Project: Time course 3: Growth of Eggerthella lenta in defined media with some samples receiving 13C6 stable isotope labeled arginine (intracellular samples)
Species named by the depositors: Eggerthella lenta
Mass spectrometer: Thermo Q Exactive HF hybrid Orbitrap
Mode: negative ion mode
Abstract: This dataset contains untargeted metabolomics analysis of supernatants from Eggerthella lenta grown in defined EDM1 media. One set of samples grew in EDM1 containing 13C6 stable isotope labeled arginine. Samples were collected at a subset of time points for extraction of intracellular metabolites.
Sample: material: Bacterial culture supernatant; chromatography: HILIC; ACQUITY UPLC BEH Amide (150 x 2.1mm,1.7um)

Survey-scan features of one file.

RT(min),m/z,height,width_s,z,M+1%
8.14,231.9953,1.3e4,18,-,-
8.15,169.8340,4.2e4,97,-,-
8.15,348.8596,1.5e4,44,-,-
8.15,82.9720,7.3e3,8,-,-
8.15,137.8981,7.0e3,11,-,-
8.17,212.9994,1.1e4,42,-,-
8.17,163.9137,9.7e3,3,-,-
8.17,217.9011,8.4e3,28,-,-
8.18,146.9323,2.0e4,15,-,-
8.18,143.9157,1.6e4,28,-,-
8.18,191.9287,1.5e4,5,-,-
8.18,212.0635,8.9e3,15,-,-
8.18,215.0744,8.2e3,16,-,-
8.18,421.8841,7.5e3,20,-,-
8.19,128.0378,9.7e3,15,-,-
8.21,100.9157,2.9e4,10,-,-
8.21,306.9193,7.4e3,11,-,-
8.22,138.9707,1.6e4,3,-,-
8.22,231.8659,1.6e4,11,-,-
8.22,108.0456,8.4e3,60,-,-
8.22,230.9408,8.0e3,14,-,-
8.22,232.9434,7.8e3,20,-,-
8.23,171.8315,2.2e4,91,-,-
8.23,366.8574,6.9e3,8,-,-
8.24,90.9876,5.5e4,11,-,-
8.24,128.0091,1.4e4,10,-,-
8.24,189.9405,1.3e4,39,-,-
8.24,173.8842,1.1e4,17,-,-
8.24,175.9088,1.0e4,16,-,-
8.24,236.9298,8.5e3,14,-,-
8.24,212.9895,8.2e3,25,-,-
8.24,324.8340,7.5e3,6,-,-
8.25,167.8368,3.7e4,94,-,-
8.25,316.9095,3.2e4,38,-,-
8.25,146.9232,2.9e4,7,-,-
8.25,240.8710,2.0e4,78,-,-
8.25,196.8533,1.5e4,20,-,-
8.25,211.9147,9.5e3,34,-,-
8.25,183.0823,9.0e3,19,-,-
8.25,232.9446,8.0e3,13,-,-
8.25,189.0883,7.6e3,8,-,-
8.25,296.9982,7.4e3,15,-,-
8.27,249.9423,9.6e3,21,-,-
8.27,239.8716,8.2e3,13,-,-
8.27,214.0815,7.9e3,15,-,-
8.27,184.8685,7.5e3,18,-,-
8.27,221.8747,7.0e3,9,-,-
8.27,342.8745,6.9e3,10,-,-
8.28,186.9340,2.5e4,20,-,-
8.28,231.9183,1.3e4,14,-,-
8.28,290.8541,1.1e4,19,-,-
8.28,89.9258,9.4e3,24,-,-
8.28,213.0730,8.5e3,7,-,-
8.28,170.9443,7.7e3,11,-,-
8.28,190.9769,7.3e3,53,-,-
8.28,172.0074,7.0e3,6,-,-
8.29,336.8592,1.8e4,46,-,-
8.29,182.8967,1.7e4,95,-,-
8.30,185.9475,1.6e4,22,-,-
8.30,191.9323,1.6e4,44,-,-
8.30,212.0204,1.2e4,14,-,-
8.30,84.0091,1.1e4,35,-,-
8.30,105.0194,7.9e3,21,-,-
8.30,162.9312,7.7e3,23,-,-
8.30,103.9766,7.7e3,9,-,-
8.32,180.8997,5.7e4,99,-,-
8.32,408.8237,2.8e4,62,-,-
8.32,117.0432,1.7e4,14,-,-
8.32,327.8595,1.3e4,47,-,-
8.32,236.8706,1.2e4,19,-,-
8.32,339.8388,1.2e4,28,-,-
8.32,146.9727,1.1e4,5,-,-
8.32,128.8782,8.1e3,10,-,-
8.32,142.0410,7.8e3,20,-,-
8.32,207.8370,7.6e3,8,-,-
8.32,185.0933,7.4e3,10,-,-
8.32,110.0249,7.2e3,11,-,-
8.33,232.9442,7.3e3,7,-,-
8.34,91.0201,4.8e4,15,-,-
8.34,325.8445,1.7e4,11,-,-
8.34,234.8724,1.4e4,44,-,-
8.34,340.8363,1.3e4,54,-,-
8.34,147.9392,8.7e3,14,-,-
8.34,238.9131,7.6e3,15,-,-
8.36,104.9539,2.0e4,94,-,-
8.36,240.9111,2.0e4,33,-,-
8.36,116.9305,1.9e4,8,-,-
8.36,144.8933,1.7e4,5,-,-
8.36,417.8551,1.5e4,26,-,-
8.36,128.0377,1.4e4,23,-,-
8.36,128.0617,1.4e4,27,-,-
8.36,116.0373,1.3e4,38,-,-
8.36,186.8882,9.9e3,27,-,-
8.36,119.0243,9.6e3,39,-,-
8.36,116.0135,9.4e3,5,-,-
8.36,108.9356,9.3e3,27,-,-
8.36,200.0931,8.7e3,10,-,-
8.36,272.8833,8.7e3,6,-,-
8.36,84.9908,7.9e3,9,-,-
8.37,275.9062,2.3e4,99,-,-
8.37,136.9098,2.1e4,72,-,-
8.37,113.0245,1.0e4,24,-,-
8.38,273.8913,5.6e4,69,-,-
8.38,387.1149,3.4e4,3,-,-
8.38,146.9687,2.2e4,17,-,-
8.38,404.1050,1.3e4,3,-,-
8.38,216.8764,1.3e4,10,-,-
8.38,242.8732,1.1e4,36,-,-
8.38,277.9068,1.0e4,10,-,-
8.38,153.9000,9.1e3,8,-,-
8.38,143.9520,9.1e3,39,-,-
8.38,332.8696,8.7e3,19,-,-
8.39,203.9369,1.3e4,28,-,-
8.39,231.8717,1.2e4,3,-,-
8.39,134.8976,9.5e3,13,-,-
8.39,182.9195,9.0e3,19,-,-
8.39,239.8716,8.7e3,32,-,-
8.39,83.9308,7.5e3,15,-,-
8.39,123.9020,7.2e3,18,-,-
8.40,115.9428,4.3e4,6,-,-
8.40,61.9969,2.2e4,6,-,-
8.40,146.9974,2.1e4,7,-,-
8.40,113.0080,1.8e4,16,-,-
8.40,231.9943,1.6e4,7,-,-
8.40,157.9314,1.6e4,22,-,-
8.40,144.9301,1.6e4,17,-,-
8.40,212.1305,1.4e4,6,-,-
8.40,146.9728,1.3e4,4,-,-
8.40,116.0584,1.1e4,20,-,-
8.40,148.9103,1.0e4,40,-,-
8.40,170.0460,8.9e3,20,-,-
8.40,189.8890,8.4e3,5,-,-
8.40,256.9206,7.5e3,6,-,-
8.42,300.9202,1.2e4,14,-,-
8.42,116.0122,1.0e4,68,-,-
8.42,170.9442,8.5e3,14,-,-
8.42,189.0882,8.0e3,20,-,-
8.42,318.8737,7.0e3,11,-,-
8.43,115.8972,4.7e4,9,-,-
8.43,166.8946,9.9e3,8,-,-
8.43,303.8961,9.7e3,18,-,-
8.43,191.9284,7.1e3,7,-,-
8.44,90.9876,4.7e4,11,-,-
8.45,100.9355,1.9e4,12,-,-
8.45,192.8904,8.2e3,28,-,-
8.47,115.9441,4.8e4,8,-,-
8.47,113.0077,1.8e4,20,-,-
8.47,435.8945,9.6e3,22,-,-
8.47,173.9688,8.8e3,32,-,-
8.48,207.9187,6.5e4,97,-,-
8.48,367.9069,3.2e4,39,-,-
8.48,349.8676,2.5e4,40,-,-
8.48,117.0433,1.6e4,5,-,-
8.48,90.0278,1.1e4,41,-,-
8.48,215.0101,1.0e4,76,-,-
8.48,295.8313,1.0e4,35,-,-
8.49,115.8987,3.9e4,7,-,-
8.49,116.9062,2.1e4,5,-,-
8.49,144.9568,1.7e4,5,-,-
8.49,100.9159,1.4e4,4,-,-
8.49,163.9135,7.9e3,21,-,-
8.49,128.0629,7.7e3,5,-,-
8.50,115.9234,4.4e4,5,-,-
8.50,112.9880,1.6e4,5,-,-
8.50,92.9290,1.2e4,7,-,-
8.52,170.8709,2.2e4,77,-,-
8.52,212.1318,1.6e4,14,-,-
8.52,118.0298,1.5e4,22,-,-
8.52,231.8713,1.3e4,12,-,-
8.52,221.9030,1.2e4,31,-,-
8.52,217.8542,9.7e3,16,-,-
8.52,398.8873,8.3e3,5,-,-
8.52,89.9257,8.0e3,8,-,-
8.52,303.9136,7.6e3,14,-,-
8.52,147.9398,7.1e3,12,-,-
8.53,162.8391,2.9e4,74,-,-
8.53,92.9290,1.1e4,7,-,-
8.53,249.9422,9.1e3,14,-,-
8.53,138.9068,7.4e3,7,-,-
8.57,197.8900,2.6e4,75,-,-
8.57,116.9309,2.2e4,9,-,-
8.57,231.9949,1.7e4,7,-,-
8.57,126.8811,1.3e4,51,-,-
8.58,188.9417,3.3e4,44,-,-
8.58,61.9874,2.1e4,13,-,-
8.58,137.8982,9.7e3,23,-,-
8.58,384.8971,8.1e3,11,-,-
8.58,540.8219,8.1e3,12,-,-
8.58,232.9444,7.9e3,8,-,-
8.58,406.8468,7.7e3,9,-,-
8.59,248.9220,6.1e4,32,-,-
8.59,315.8335,5.5e4,12,1,17
8.59,233.9303,5.4e4,54,-,-
8.59,214.8800,5.3e4,54,-,-
8.59,187.8611,4.6e4,72,-,-
8.59,265.8511,4.4e4,17,-,-
8.59,219.8455,3.1e4,20,-,-
8.59,189.8579,3.0e4,65,-,-
8.59,267.8482,3.0e4,14,-,-
8.59,411.9828,2.6e4,4,-,-
